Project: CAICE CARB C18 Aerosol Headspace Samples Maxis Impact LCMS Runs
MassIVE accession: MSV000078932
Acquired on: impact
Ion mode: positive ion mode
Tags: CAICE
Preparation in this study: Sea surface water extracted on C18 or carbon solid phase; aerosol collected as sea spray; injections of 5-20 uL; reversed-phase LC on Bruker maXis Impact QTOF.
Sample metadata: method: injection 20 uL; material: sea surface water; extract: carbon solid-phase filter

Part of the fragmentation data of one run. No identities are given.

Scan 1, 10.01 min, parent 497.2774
strong (>30%): 497.2794
medium (5-30%): 104.9907 184.8879 186.9954 233.0327 255.0865 266.8979 413.2724 441.2179 442.2184 495.2993
weak (<5%): 106.0006 243.1018 253.0449 307.8035 325.7524 342.0808 365.2176 386.1641 413.3519 445.4767 459.2341

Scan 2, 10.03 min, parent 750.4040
strong (>30%): 709.3785 710.3809 711.3794 712.3864
medium (5-30%): 108.0868 174.8426 184.8823 244.1601 291.2210 301.0588 346.8120 358.1496 456.2517 469.3501 501.0535 652.3665 693.3357 694.3542 711.2885 713.3871 713.4895 731.3930

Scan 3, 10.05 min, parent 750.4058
strong (>30%): 709.3779 711.3802
medium (5-30%): 185.1202 519.2505 648.2685 693.3524 710.3787 712.3806 713.3735
weak (<5%): 146.1160 186.1172 227.1957 248.1627 423.0027 464.8543 517.8475 648.3647 676.9828 685.4344 709.5732 709.7094 710.4661

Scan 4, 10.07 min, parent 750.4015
strong (>30%): 709.3809 711.3779
medium (5-30%): 653.3212 695.3422 710.3827 712.3784 713.3690
weak (<5%): 117.1034 129.9851 166.1219 175.1318 186.1280 224.1667 415.1180 442.0038 519.2561 556.9170 587.5671 639.2427 690.4496 697.5582 709.1761

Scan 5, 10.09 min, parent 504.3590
strong (>30%): 291.1148 347.1807 403.2399
medium (5-30%): 104.9898 147.1181 217.0466 235.0526 292.1202 299.2404 308.7782 316.2021 323.1562 343.1436 344.1405 348.1830 349.1808 349.2188 404.2381 424.1171 459.2983 501.3726 502.2838

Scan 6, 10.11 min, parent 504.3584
strong (>30%): 235.0560 291.1170 347.1810 403.2410
medium (5-30%): 127.0794 133.0882 146.0058 149.0418 153.0940 184.8963 231.0672 292.1154 293.1227 348.1903 367.2046 404.2420 438.3504 459.3022 461.2997 501.3764 502.3622 502.4709

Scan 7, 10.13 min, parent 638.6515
strong (>30%): 309.3286 310.3130 311.3131 327.3370 328.3484 593.5939 594.5999
medium (5-30%): 104.9469 129.0552 129.1162 132.9861 142.9392 186.9934 229.9379 294.0038 307.3191 337.3715 338.3355 387.1843 410.2834 560.3914 595.5992

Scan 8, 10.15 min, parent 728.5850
strong (>30%): 685.4366 686.4359
medium (5-30%): 113.1353 127.1526 133.0856 135.1005 161.1183 221.1474 253.2881 265.1772 266.9144 341.3419 385.3608 459.2823 569.3294 682.6405 687.4448 687.7599 688.4537 703.4507 711.5674 726.3558

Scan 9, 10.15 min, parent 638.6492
strong (>30%): 310.3130 327.3407 328.3424 593.5994
medium (5-30%): 124.0799 157.0085 159.0684 164.1570 177.1113 183.2126 185.1541 187.0029 252.8747 281.3001 289.1956 309.3246 309.3861 311.1234 311.3092 329.2468 576.5819 594.6002

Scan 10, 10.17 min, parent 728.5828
strong (>30%): 685.4329 686.4352
medium (5-30%): 95.9601 133.0874 141.1615 173.0748 177.1174 187.0027 198.0380 341.3469 345.1474 427.0925 453.1774 504.4598 685.5174 687.4465 688.4436 703.4332 726.3768 728.5820
weak (<5%): 118.9723 184.8931

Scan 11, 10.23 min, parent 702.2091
strong (>30%): 223.0655 299.0645 341.0211 355.0714 356.0720
medium (5-30%): 149.0441 207.0324 224.0643 225.0455 267.0006 281.0526 282.0522 285.0120 297.0850 357.0692 359.0298 360.0289 361.0265 371.1014 372.1031 429.0905 430.0903

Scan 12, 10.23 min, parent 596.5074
strong (>30%): 310.3125 311.3161
medium (5-30%): 113.0253 122.0936 133.0887 177.1167 178.1157 187.0023 281.2953 282.2806 283.1987 283.2824 309.3275 312.3160 327.2027 327.3355 328.3392 338.3401 341.3492 519.2677 593.5976 594.6040

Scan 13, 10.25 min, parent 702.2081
strong (>30%): 223.0656 299.0639 341.0208 355.0720 356.0726 359.0310
medium (5-30%): 147.0673 149.0458 207.0341 225.0462 267.0018 281.0545 282.0550 285.0132 297.0808 300.0612 301.0604 342.0218 357.0682 371.1039 372.0994 429.0911

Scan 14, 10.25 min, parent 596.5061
strong (>30%): 310.3145
medium (5-30%): 97.0974 122.0977 133.0849 134.0983 151.1173 176.1046 177.1167 186.9967 245.9003 248.9879 266.9755 283.1694 296.2918 309.3275 311.3141 327.1913 327.3379 519.2693 553.4465 579.4995 593.5846

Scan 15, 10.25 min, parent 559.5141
strong (>30%): 557.4386 559.5198
medium (5-30%): 184.8860 283.1075 519.2488
weak (<5%): 153.0989 195.7671 217.0085 239.1406 283.2581 287.1704 291.9024 302.2716 315.1880 319.8936 323.1347 336.9774 370.7836 389.9205 499.3422 501.2747 557.5662

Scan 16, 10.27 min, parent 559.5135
strong (>30%): 557.4420 559.5201
medium (5-30%): 88.0072 134.0894 209.0337 371.1714 557.5295
weak (<5%): 116.0754 132.9886 145.1232 171.1580 182.8902 223.0572 282.2754 289.0915 324.0760 326.8131 401.4949 437.2360 456.2533 542.4577 557.5718

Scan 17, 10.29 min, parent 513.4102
strong (>30%): 513.4141
medium (5-30%): 103.0368 104.9914 105.0754 124.0779 129.9878 156.9864 172.1374 184.8896 186.9960 202.1396 227.1815 253.0491 255.2459 266.8923 269.0020 269.0503 289.8805 306.8909 315.1812 432.1487 511.4045

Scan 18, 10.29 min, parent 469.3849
strong (>30%): 469.3862
medium (5-30%): 133.0874 171.1396 175.0111 184.8946 209.1428 268.9557 282.8335 283.2751 309.1279 323.1457 333.1848 411.2674 466.4651 467.3604
weak (<5%): 72.1021 92.8976 185.8927 198.9603 369.2807 385.1725 450.0264

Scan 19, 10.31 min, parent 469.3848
strong (>30%): 469.3829
medium (5-30%): 109.1023 122.0988 158.1069 159.1237 169.1965 177.1193 184.8911 204.1374 233.1149 237.1091 267.0445 272.9979 283.1007 293.9738 327.2151 361.1556 385.1737 401.2909 414.1876 454.3600 467.0187

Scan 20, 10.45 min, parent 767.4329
strong (>30%): 685.4315
medium (5-30%): 102.1253 103.1296 104.9898 167.1415 217.0819 227.1927 266.8856 283.1814 284.8335 301.0013 368.9980 432.9551 456.9115 465.1471 508.7086 566.1403 585.5314 686.4338 686.5135 687.4324 687.5862

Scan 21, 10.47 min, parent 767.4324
strong (>30%): 685.4377 686.4410
medium (5-30%): 187.0062 212.0113 226.8761 228.9746 292.9281 311.2891 328.9159 348.8938 366.8168 416.8963 485.8036 512.8757 519.2083 519.2687 526.8073 683.2556 686.5527 687.4321 691.4614 703.4585

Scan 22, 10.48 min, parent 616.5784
strong (>30%): 616.5819
medium (5-30%): 149.0615 169.1581 186.9980 189.0211 227.2387 228.9866 266.8938 269.0009 275.1219 302.3137 310.3286 311.3067 313.1725 319.2721 329.3344 346.7895 371.1652 372.1679 537.8733 613.4752 614.5519

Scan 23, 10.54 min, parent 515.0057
strong (>30%): 104.9927 186.9999 269.0026
medium (5-30%): 184.8914 188.0001 266.8953 270.0031
weak (<5%): 105.9952 120.9860 143.0639 170.9690 175.0808 177.0888 184.9839 186.8983 201.1384 242.2457 267.8952 291.9026 348.8929 349.9065 513.4012

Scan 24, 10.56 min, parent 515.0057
strong (>30%): 104.9930 186.9985 269.0027
medium (5-30%): 184.8944
weak (<5%): 53.9932 105.9956 133.0904 138.0124 160.9261 163.1740 171.1383 184.9887 185.8940 187.0632 188.0011 254.9842 266.8961 270.0094 271.0001 293.9955 349.0000 513.4146

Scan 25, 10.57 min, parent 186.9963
strong (>30%): 104.9939
medium (5-30%): 91.0807 100.8870 105.0714 131.0907 143.0808 144.0839 144.9852 146.1008 151.0575 155.0675 156.0755 159.0912 160.0986 162.0887 170.0998 171.1060 173.1105 174.1203 184.1171 185.1168

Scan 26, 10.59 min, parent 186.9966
strong (>30%): 104.9924
medium (5-30%): 115.0559 132.0800 142.0828 145.0858 161.0717 170.1011 171.1030 172.1118 173.1120 174.1197 174.9829
weak (<5%): 117.0676 160.0991 172.0935

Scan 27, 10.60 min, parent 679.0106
strong (>30%): 186.9978 269.0019
medium (5-30%): 104.9927 266.8939 270.0055 351.0061 433.0082 495.2684 551.3330 607.3942 663.4547
weak (<5%): 105.9947 188.0014 348.8993 430.8991 434.0110 439.2012 496.2750 515.0075 552.3386 608.4069 664.4598

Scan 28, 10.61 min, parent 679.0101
strong (>30%): 186.9968 269.0006
medium (5-30%): 104.9916 266.8937 270.0047 351.0045 433.0095 495.2654 551.3350 607.3955
weak (<5%): 188.0003 267.8991 348.8966 434.0129 435.0151 439.2065 496.2730 515.0088 552.3292 608.3982 663.4542 664.4562

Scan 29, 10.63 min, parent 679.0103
strong (>30%): 186.9972 269.0014
medium (5-30%): 104.9922 270.0044 351.0026 433.0077 495.2683 551.3342
weak (<5%): 184.8886 188.0007 266.8912 271.0075 348.8919 434.0067 439.2010 496.2722 515.0092 552.3351 607.3968 608.3917 663.4559 664.4597

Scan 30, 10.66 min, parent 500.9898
strong (>30%): 104.9927 186.9967 269.0011
medium (5-30%): 105.9973 172.9823 188.0008 254.9884 255.9866 270.0120
weak (<5%): 50.9690 56.0149 89.0606 96.1299 122.9795 168.9821 186.8211 189.0020 241.0573 253.8595 280.9438 337.1674 353.2152
